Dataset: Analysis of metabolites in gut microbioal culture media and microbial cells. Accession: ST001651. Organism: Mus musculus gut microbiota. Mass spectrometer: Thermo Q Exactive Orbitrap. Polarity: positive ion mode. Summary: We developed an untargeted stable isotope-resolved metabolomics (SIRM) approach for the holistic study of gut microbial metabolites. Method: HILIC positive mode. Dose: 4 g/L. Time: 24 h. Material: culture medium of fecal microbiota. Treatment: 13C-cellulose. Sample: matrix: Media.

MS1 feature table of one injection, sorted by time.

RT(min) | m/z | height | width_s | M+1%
7.79 | 164.0916 | 1.1e6 | 36 | -
7.79 | 473.1755 | 1.0e6 | 21 | -
7.79 | 124.0394 | 1.0e6 | 10 | -
7.79 | 367.0982 | 9.2e5 | 16 | -
7.79 | 168.1130 | 8.8e5 | 24 | -
7.79 | 294.1175 | 7.6e5 | 14 | -
7.79 | 192.1332 | 6.7e5 | 10 | -
7.79 | 240.0357 | 6.3e5 | 19 | -
7.79 | 195.0523 | 5.5e5 | 21 | -
7.79 | 261.0979 | 5.3e5 | 9 | -
7.82 | 318.1653 | 1.2e6 | 20 | -
7.82 | 226.1545 | 8.3e5 | 24 | -
7.82 | 287.1053 | 8.3e5 | 9 | -
7.82 | 347.2281 | 6.8e5 | 34 | -
7.82 | 256.0810 | 6.8e5 | 14 | -
7.82 | 368.1299 | 5.1e5 | 7 | -
7.82 | 268.1395 | 4.8e5 | 9 | -
7.84 | 301.1500 | 1.8e6 | 39 | -
7.84 | 238.0705 | 1.8e6 | 20 | -
7.84 | 292.1022 | 1.5e6 | 19 | -
7.84 | 353.0827 | 1.5e6 | 13 | -
7.84 | 302.0178 | 8.9e5 | 17 | -
7.84 | 182.1016 | 8.5e5 | 6 | -
7.84 | 111.0919 | 7.9e5 | 36 | -
7.84 | 375.1866 | 7.0e5 | 23 | -
7.84 | 172.0966 | 6.4e5 | 34 | -
7.84 | 179.0370 | 5.7e5 | 23 | -
7.84 | 177.0691 | 5.3e5 | 10 | -
7.84 | 403.1813 | 4.7e5 | 13 | -
7.84 | 339.0671 | 4.7e5 | 9 | -
7.86 | 324.1295 | 3.4e6 | 11 | 15
7.86 | 417.1761 | 2.2e6 | 14 | 22
7.86 | 455.2239 | 2.0e6 | 14 | -
7.86 | 245.0764 | 1.2e6 | 13 | -
7.86 | 374.1661 | 9.5e5 | 16 | -
7.86 | 272.1347 | 6.6e5 | 14 | -
7.86 | 219.1104 | 6.5e5 | 9 | -
7.86 | 310.1138 | 6.2e5 | 9 | -
7.86 | 356.1444 | 5.6e5 | 10 | -
7.86 | 131.1624 | 5.4e5 | 21 | -
7.86 | 321.9357 | 5.3e5 | 30 | -
7.86 | 416.2127 | 4.7e5 | 17 | -
7.89 | 330.1477 | 6.7e5 | 11 | -
7.91 | 317.9588 | 8.8e5 | 19 | -
7.91 | 157.0607 | 8.4e5 | 24 | -
7.91 | 283.9875 | 5.9e5 | 10 | -
7.91 | 310.6151 | 5.2e5 | 14 | -
7.94 | 175.0712 | 4.0e6 | 14 | -
7.94 | 281.9917 | 3.6e6 | 13 | -
7.94 | 145.0971 | 2.4e6 | 26 | -
7.94 | 158.0447 | 2.1e6 | 13 | -
7.94 | 300.0023 | 1.8e6 | 11 | -
7.94 | 305.1706 | 1.6e6 | 14 | 41
7.94 | 247.0743 | 1.4e6 | 27 | -
7.94 | 228.1157 | 1.1e6 | 13 | -
7.94 | 202.0166 | 1.1e6 | 24 | -
7.94 | 333.1107 | 1.0e6 | 19 | -
7.94 | 255.1083 | 9.1e5 | 16 | -
7.94 | 330.0126 | 8.9e5 | 16 | -
7.94 | 376.1635 | 8.4e5 | 10 | -
7.94 | 199.0825 | 8.0e5 | 24 | -
7.94 | 419.2133 | 7.2e5 | 17 | -
7.94 | 360.2120 | 6.6e5 | 17 | -
7.94 | 472.2388 | 6.3e5 | 16 | -
7.94 | 253.0815 | 6.0e5 | 11 | -
7.94 | 73.0403 | 5.5e5 | 19 | -
7.94 | 278.1340 | 5.4e5 | 11 | -
7.94 | 354.1400 | 5.2e5 | 17 | -
7.94 | 116.0474 | 5.1e5 | 9 | -
7.94 | 356.6656 | 5.1e5 | 7 | -
7.94 | 388.1274 | 5.0e5 | 13 | -
7.94 | 394.1271 | 5.0e5 | 16 | -
7.96 | 255.1446 | 5.4e6 | 6 | -
7.96 | 185.0918 | 5.2e6 | 6 | -
7.96 | 212.1023 | 4.0e6 | 10 | -
7.96 | 199.1074 | 3.3e6 | 6 | -
7.96 | 146.0811 | 3.1e6 | 24 | -
7.96 | 123.0554 | 3.0e6 | 6 | -
7.96 | 228.1339 | 1.9e6 | 10 | -
7.96 | 174.0760 | 1.8e6 | 19 | -
7.96 | 226.1183 | 1.6e6 | 41 | -
7.96 | 169.0970 | 1.6e6 | 6 | -
7.96 | 143.0814 | 1.6e6 | 19 | -
7.96 | 275.1378 | 1.6e6 | 14 | -
7.96 | 70.0659 | 1.5e6 | 20 | -
7.96 | 262.1277 | 1.4e6 | 11 | -
7.96 | 134.0270 | 1.3e6 | 16 | -
7.96 | 147.0763 | 1.3e6 | 21 | -
7.96 | 331.2079 | 1.3e6 | 23 | -
7.96 | 351.0670 | 1.1e6 | 13 | -
7.96 | 152.0705 | 1.0e6 | 20 | -
7.96 | 200.1027 | 1.0e6 | 7 | -
7.96 | 302.0088 | 9.7e5 | 11 | -
7.96 | 116.1072 | 9.3e5 | 27 | -
7.96 | 194.0559 | 9.2e5 | 14 | -
7.96 | 176.0375 | 8.3e5 | 7 | -
7.96 | 72.0451 | 7.3e5 | 11 | -
7.96 | 192.1227 | 6.7e5 | 23 | -
7.96 | 177.9989 | 6.7e5 | 13 | -
7.96 | 84.0450 | 6.0e5 | 21 | -
7.96 | 286.1756 | 6.0e5 | 20 | -
7.96 | 271.0742 | 5.9e5 | 33 | -
7.96 | 168.0146 | 5.7e5 | 14 | -
7.96 | 221.0917 | 5.6e5 | 10 | -
7.96 | 229.1181 | 5.1e5 | 10 | -
7.96 | 577.7848 | 5.1e5 | 14 | -
7.96 | 171.1491 | 4.9e5 | 7 | -
7.96 | 126.0550 | 4.9e5 | 14 | -
7.96 | 211.1439 | 4.8e5 | 16 | -
7.96 | 246.0969 | 4.8e5 | 20 | -
7.98 | 385.0547 | 2.9e6 | 13 | 26
7.98 | 199.0713 | 1.3e6 | 20 | -
7.98 | 89.0351 | 7.6e5 | 16 | -
7.98 | 305.0795 | 5.7e5 | 20 | -
7.98 | 700.3228 | 5.1e5 | 10 | -
7.98 | 312.0020 | 4.9e5 | 10 | -
8.01 | 284.0073 | 3.8e6 | 14 | -
8.01 | 717.2849 | 1.5e6 | 13 | 40
8.01 | 193.0899 | 1.5e6 | 13 | -
8.01 | 163.0712 | 9.9e5 | 13 | -
8.01 | 104.0667 | 8.6e5 | 16 | -
8.01 | 104.0740 | 6.7e5 | 11 | -
8.01 | 396.1245 | 5.0e5 | 13 | -
8.01 | 539.2191 | 4.8e5 | 10 | -
8.03 | 277.0848 | 3.9e6 | 16 | 11
8.03 | 320.0904 | 2.4e6 | 11 | -
8.03 | 320.1267 | 1.4e6 | 13 | -
8.03 | 244.0923 | 1.1e6 | 14 | -
8.03 | 272.0075 | 7.0e5 | 20 | -
8.03 | 388.2181 | 6.8e5 | 17 | -
8.03 | 152.9911 | 6.3e5 | 17 | -
8.03 | 231.1337 | 5.7e5 | 17 | -
8.03 | 286.0032 | 5.6e5 | 13 | -
8.03 | 528.2289 | 5.1e5 | 13 | -
8.03 | 133.1157 | 4.7e5 | 21 | -
8.05 | 239.1022 | 4.4e6 | 11 | 12
8.05 | 184.0602 | 3.1e6 | 13 | -
8.05 | 243.1084 | 2.2e6 | 23 | -
8.05 | 103.0506 | 2.2e6 | 11 | -
8.05 | 228.0319 | 1.9e6 | 13 | -
8.05 | 161.0378 | 1.6e6 | 19 | -
8.05 | 364.1164 | 8.5e5 | 14 | -
8.05 | 251.1134 | 6.2e5 | 13 | -
8.05 | 60.0453 | 5.9e5 | 14 | -
8.08 | 177.0869 | 3.6e6 | 10 | 12
8.08 | 284.1348 | 3.2e6 | 11 | -
8.08 | 60.0727 | 2.9e6 | 19 | -
8.08 | 163.0824 | 1.2e6 | 13 | -
8.08 | 105.0680 | 6.0e5 | 16 | -
8.08 | 298.1502 | 5.7e5 | 19 | -
8.08 | 578.2859 | 5.1e5 | 14 | -
8.08 | 188.0916 | 5.0e5 | 19 | -
8.08 | 234.0968 | 4.9e5 | 11 | -
8.10 | 254.0880 | 5.5e6 | 10 | 11
8.10 | 162.0760 | 5.5e6 | 14 | -
8.10 | 224.9706 | 4.3e6 | 13 | -
8.10 | 242.9811 | 4.2e6 | 14 | -
8.10 | 234.0792 | 3.5e6 | 14 | 12
8.10 | 231.0908 | 3.5e6 | 16 | 11
8.10 | 286.1139 | 2.8e6 | 14 | -
8.10 | 236.0859 | 2.5e6 | 11 | -
8.10 | 256.0577 | 2.4e6 | 11 | 27
8.10 | 152.9496 | 1.9e6 | 11 | -
8.10 | 344.1811 | 1.8e6 | 16 | -
8.10 | 346.0440 | 1.7e6 | 11 | -
8.10 | 334.1060 | 1.6e6 | 16 | -
8.10 | 264.1074 | 1.4e6 | 17 | -
8.10 | 346.1059 | 1.2e6 | 13 | -
8.10 | 360.1948 | 1.1e6 | 13 | 38
8.10 | 61.0760 | 1.1e6 | 17 | -
8.10 | 306.6438 | 1.1e6 | 14 | -
8.10 | 319.0954 | 9.5e5 | 14 | -
8.10 | 124.9549 | 9.4e5 | 9 | -
8.10 | 522.2297 | 8.7e5 | 16 | -
8.10 | 238.0924 | 8.0e5 | 13 | -
8.10 | 286.1028 | 7.9e5 | 21 | -
8.10 | 226.9663 | 7.9e5 | 9 | -
8.10 | 307.0952 | 7.7e5 | 29 | -
8.10 | 337.1500 | 6.7e5 | 17 | -
8.10 | 195.5796 | 6.4e5 | 9 | -
8.10 | 314.1815 | 5.9e5 | 10 | -
8.10 | 123.0806 | 5.5e5 | 48 | -
8.10 | 150.0494 | 5.4e5 | 13 | -
8.10 | 335.1443 | 5.3e5 | 16 | -
8.10 | 261.0899 | 4.8e5 | 16 | -
8.10 | 579.2891 | 4.6e5 | 14 | -
8.13 | 348.1758 | 2.3e6 | 11 | -
8.13 | 261.1441 | 1.3e6 | 27 | -
8.13 | 615.2790 | 1.3e6 | 14 | 38
8.13 | 230.9889 | 1.1e6 | 16 | -
8.13 | 358.1605 | 1.1e6 | 13 | -
8.13 | 147.0513 | 9.9e5 | 20 | -
8.13 | 416.1656 | 8.7e5 | 9 | -
8.13 | 363.1403 | 8.6e5 | 9 | -
8.13 | 337.1862 | 6.4e5 | 10 | -
8.13 | 129.1387 | 6.1e5 | 39 | -
8.13 | 333.9898 | 5.9e5 | 10 | -
8.13 | 465.2443 | 5.7e5 | 11 | -
8.13 | 146.0543 | 5.4e5 | 13 | -
8.13 | 131.0815 | 5.0e5 | 16 | -
